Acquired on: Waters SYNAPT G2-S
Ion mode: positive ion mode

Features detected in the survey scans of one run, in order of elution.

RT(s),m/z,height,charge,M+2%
584,192.134,2.3e3,-,-
586,308.208,9.2e2,1,-
586,229.140,7.5e2,1,-
586,184.881,5.6e2,-,-
586,413.273,5.1e2,-,-
586,266.153,5.0e2,-,-
586,181.118,9.3e2,-,-
587,259.094,1.7e3,1,-
588,365.282,2.9e3,1,-
588,297.219,7.1e2,-,-
590,381.257,5.1e3,1,8
590,240.230,4.3e3,1,-
590,343.300,1.6e3,-,-
590,365.175,1.2e3,-,-
595,249.183,2.2e3,-,-
595,289.178,1.7e3,1,-
595,305.153,9.5e2,-,-
595,200.234,7.4e2,-,-
595,343.177,5.9e2,-,-
595,231.172,5.1e2,-,-
596,158.148,5.6e3,1,-
596,244.261,2.5e3,-,-
598,365.209,2.2e3,-,-
598,325.214,2.1e3,1,-
598,381.185,1.4e3,-,-
600,225.145,9.3e2,-,-
601,214.250,1.7e3,1,-
602,288.290,5.5e3,-,-
602,172.165,2.2e3,-,-
602,413.271,5.5e2,-,-
603,230.245,3.8e3,-,-
603,271.187,3.8e3,1,-
603,244.261,2.5e3,-,-
603,611.266,1.1e3,-,-
603,627.240,1.1e3,-,-
603,304.286,7.0e2,-,-
603,137.035,5.3e2,-,-
607,228.266,1.8e3,-,-
607,264.082,6.1e2,-,-
607,229.270,5.7e2,-,-
